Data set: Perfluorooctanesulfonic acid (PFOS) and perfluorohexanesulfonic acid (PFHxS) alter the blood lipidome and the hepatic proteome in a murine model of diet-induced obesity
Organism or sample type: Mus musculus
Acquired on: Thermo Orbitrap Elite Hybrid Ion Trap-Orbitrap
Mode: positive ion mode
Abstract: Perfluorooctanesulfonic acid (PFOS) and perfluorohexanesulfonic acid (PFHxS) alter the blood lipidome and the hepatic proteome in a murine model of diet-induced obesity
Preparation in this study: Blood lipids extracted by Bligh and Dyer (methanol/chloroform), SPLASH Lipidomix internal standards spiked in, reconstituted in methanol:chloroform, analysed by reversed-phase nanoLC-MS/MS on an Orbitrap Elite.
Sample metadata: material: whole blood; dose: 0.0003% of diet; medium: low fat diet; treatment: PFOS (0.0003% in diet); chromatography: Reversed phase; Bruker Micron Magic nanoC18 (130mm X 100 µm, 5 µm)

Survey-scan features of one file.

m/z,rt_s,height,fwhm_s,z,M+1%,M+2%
579.533,2599,2.1e3,40,-,-,-
443.068,2599,2.0e3,40,-,-,-
457.120,2599,1.9e3,25,-,-,-
553.016,2599,1.9e3,34,-,-,-
447.347,2599,1.8e3,34,-,-,-
353.267,2606,1.1e4,22,-,-,-
1334.344,2613,8.0e3,83,-,-,-
355.335,2613,6.7e3,40,-,-,-
429.442,2613,5.5e3,56,-,-,-
820.209,2613,3.5e3,98,-,-,-
354.630,2613,3.5e3,33,-,-,-
355.484,2613,3.1e3,50,-,-,-
355.445,2613,3.1e3,45,-,-,-
442.011,2613,3.1e3,64,-,-,-
355.598,2613,2.9e3,99,-,-,-
1118.282,2613,2.7e3,49,-,-,-
429.740,2613,2.7e3,60,-,-,-
910.235,2613,2.5e3,63,-,-,-
581.084,2613,2.3e3,52,-,-,-
729.139,2613,2.1e3,26,-,-,-
453.219,2617,4.9e3,18,-,-,-
354.674,2617,3.7e3,42,-,-,-
355.464,2617,3.6e3,37,-,-,-
355.506,2617,3.4e3,53,-,-,-
355.498,2617,3.2e3,56,-,-,-
840.440,2617,2.3e3,19,-,-,-
355.365,2617,2.3e3,30,-,-,-
383.243,2617,1.9e3,81,-,-,-
785.501,2621,4.8e3,19,-,-,-
355.473,2621,3.9e3,70,-,-,-
429.630,2621,3.6e3,55,-,-,-
354.724,2621,3.5e3,33,-,-,-
354.667,2621,3.4e3,45,-,-,-
354.742,2621,3.1e3,63,-,-,-
355.418,2621,3.1e3,48,-,-,-
754.173,2621,2.8e3,37,-,-,-
354.815,2621,2.5e3,41,-,-,-
705.210,2621,2.2e3,48,-,-,-
741.474,2621,1.8e3,19,-,-,-
998.286,2624,1.9e4,57,1,80,77
873.199,2624,1.8e4,56,1,84,65
781.185,2624,1.7e4,37,-,-,-
653.123,2624,1.6e4,49,1,43,-
453.140,2624,1.6e4,15,-,-,-
1042.265,2624,1.4e4,34,1,43,-
725.162,2624,1.3e4,53,1,56,44
419.995,2624,1.2e4,52,-,-,-
389.112,2624,1.2e4,30,-,-,-
924.268,2624,1.0e4,82,-,-,-
560.130,2624,8.5e3,27,-,-,-
595.136,2624,8.1e3,34,-,-,-
368.992,2624,7.2e3,60,-,-,-
1021.237,2624,6.3e3,34,-,-,-
576.158,2624,6.0e3,31,-,-,-
926.266,2624,5.6e3,96,-,-,-
1117.283,2624,5.6e3,53,-,-,-
611.166,2624,5.6e3,27,-,-,-
562.143,2624,5.4e3,27,-,-,-
433.065,2624,4.7e3,26,-,-,-
383.101,2624,4.3e3,96,-,-,-
829.526,2624,4.1e3,23,-,-,-
354.656,2624,4.0e3,52,-,-,-
513.143,2624,3.6e3,30,-,-,-
507.065,2624,3.5e3,26,-,-,-
917.578,2624,3.4e3,29,-,-,-
859.163,2624,3.4e3,46,1,75,-
771.076,2624,3.3e3,22,-,-,-
802.161,2624,3.3e3,47,1,70,-
677.175,2624,3.3e3,43,-,-,-
567.050,2624,3.2e3,40,-,-,-
355.339,2624,3.2e3,52,-,-,-
851.571,2624,3.2e3,23,-,-,-
435.086,2624,3.0e3,34,-,-,-
354.641,2624,3.0e3,79,-,-,-
799.539,2624,2.9e3,84,-,-,-
807.544,2624,2.9e3,26,-,-,-
1338.341,2624,2.8e3,56,-,-,-
428.592,2624,2.8e3,52,-,-,-
873.553,2624,2.7e3,15,-,-,-
355.357,2624,2.7e3,42,-,-,-
354.800,2624,2.5e3,42,-,-,-
354.617,2624,2.4e3,46,-,-,-
605.154,2624,2.4e3,38,-,-,-
354.790,2624,1.9e3,38,-,-,-
507.101,2628,1.3e4,57,-,-,-
702.211,2628,9.2e3,110,-,-,-
675.378,2628,4.8e3,26,-,-,-
385.235,2628,4.6e3,38,-,-,-
693.115,2628,4.2e3,37,-,-,-
631.353,2628,4.0e3,22,-,-,-
354.626,2628,3.3e3,22,-,-,-
420.031,2628,3.0e3,89,-,-,-
354.683,2628,2.9e3,57,-,-,-
587.325,2628,2.8e3,22,-,-,-
784.185,2628,2.8e3,40,-,-,-
354.562,2628,2.4e3,45,-,-,-
857.183,2628,2.2e3,75,-,-,-
429.650,2628,2.2e3,46,-,-,-
429.684,2628,1.9e3,53,-,-,-
753.173,2632,4.4e3,37,-,-,-
419.038,2632,4.3e3,79,-,-,-
354.544,2632,4.1e3,84,-,-,-
719.404,2632,3.6e3,29,-,-,-
763.430,2632,3.3e3,35,-,-,-
619.133,2632,2.9e3,31,-,-,-
411.097,2636,2.5e3,19,-,-,-
569.400,2640,7.3e3,27,1,32,-
613.427,2640,5.8e3,27,-,-,-
789.531,2640,3.5e3,23,-,-,-
807.457,2640,1.9e3,23,-,-,-
428.652,2640,1.8e3,37,-,-,-
657.452,2646,5.0e3,27,1,41,-
701.479,2646,4.0e3,34,-,-,-
745.505,2646,3.8e3,27,1,51,-
833.557,2646,2.9e3,23,-,-,-
429.460,2646,1.4e3,23,-,-,-
483.133,2651,1.2e4,35,1,34,14
355.467,2651,4.9e3,55,-,-,-
429.616,2651,4.2e3,19,-,-,-
429.703,2651,3.5e3,121,-,-,-
355.479,2651,3.5e3,42,-,-,-
672.170,2651,3.4e3,50,-,-,-
355.543,2651,3.1e3,57,-,-,-
428.467,2651,3.0e3,26,-,-,-
429.489,2651,2.8e3,13,-,-,-
450.114,2651,2.6e3,17,-,-,-
355.527,2651,2.5e3,28,-,-,-
429.468,2651,1.9e3,42,-,-,-
355.608,2651,1.8e3,27,-,-,-
429.732,2651,1.7e3,23,-,-,-
429.786,2651,1.7e3,23,-,-,-
429.524,2651,1.4e3,26,-,-,-
397.274,2655,1.1e4,20,1,25,-
354.602,2655,3.2e3,79,-,-,-
457.350,2655,3.0e3,17,-,-,-
354.634,2655,2.1e3,30,-,-,-
384.987,2655,1.6e3,19,-,-,-
356.335,2655,1.2e3,26,-,-,-
363.250,2663,1.2e4,18,-,-,-
354.724,2663,4.7e3,24,-,-,-
355.422,2663,3.2e3,68,-,-,-
429.558,2663,3.2e3,23,-,-,-
354.671,2663,3.2e3,34,-,-,-
354.754,2663,2.8e3,13,-,-,-
354.716,2663,2.6e3,19,-,-,-
355.556,2663,2.2e3,23,-,-,-
428.673,2663,2.1e3,26,-,-,-
355.407,2663,1.3e3,27,-,-,-
429.773,2663,1.2e3,11,-,-,-
390.111,2666,3.0e3,15,-,-,-
354.770,2666,2.7e3,11,-,-,-
354.610,2668,3.4e3,63,-,-,-
355.389,2668,3.1e3,32,-,-,-
355.566,2668,2.1e3,30,-,-,-
354.700,2668,2.1e3,13,-,-,-
354.649,2670,2.8e3,9,-,-,-
355.359,2670,2.1e3,15,-,-,-
354.785,2670,2.0e3,18,-,-,-
355.805,2670,1.5e3,13,-,-,-
354.192,2672,7.0e3,30,-,-,-
355.533,2672,4.5e3,42,-,-,-
355.341,2672,2.5e3,15,-,-,-
375.102,2674,4.5e3,55,-,-,-
428.605,2674,4.2e3,61,-,-,-
429.676,2674,3.2e3,47,-,-,-
1225.298,2679,1.7e4,27,-,-,-
1151.278,2679,1.7e4,40,1,112,105
534.969,2679,1.5e4,44,-,-,-
1078.260,2679,1.4e4,27,1,80,53
1077.260,2679,1.2e4,40,-,-,-
912.213,2679,1.1e4,17,-,-,-
713.089,2679,1.0e4,23,1,69,-
372.347,2679,9.9e3,40,-,-,-
427.924,2679,9.8e3,21,-,-,-
383.331,2679,9.4e3,40,-,-,-
926.264,2679,9.0e3,27,-,-,-
808.582,2679,8.9e3,42,1,50,-
613.427,2679,7.7e3,23,-,-,-
569.400,2679,7.5e3,23,-,-,-
1147.323,2679,7.3e3,44,-,-,-
414.057,2679,6.8e3,21,-,-,-
1223.342,2679,6.8e3,26,-,-,-
1333.343,2679,6.7e3,26,-,-,-
525.375,2679,6.1e3,30,-,-,-
1299.316,2679,6.1e3,17,1,118,-
593.596,2679,5.6e3,25,-,-,-
1054.295,2679,5.4e3,30,-,-,-
675.378,2679,4.9e3,23,-,-,-
745.505,2679,4.4e3,23,-,-,-
429.656,2679,4.2e3,44,-,-,-
745.192,2679,4.2e3,30,-,-,-
429.692,2679,4.1e3,15,-,-,-
631.352,2679,4.1e3,56,-,-,-
384.042,2679,4.1e3,17,-,-,-
763.430,2679,4.0e3,21,-,-,-
785.129,2679,3.7e3,17,-,-,-
820.208,2679,3.7e3,25,-,-,-
460.988,2679,3.6e3,48,-,-,-
432.264,2679,3.4e3,24,-,-,-
429.598,2679,3.3e3,27,-,-,-
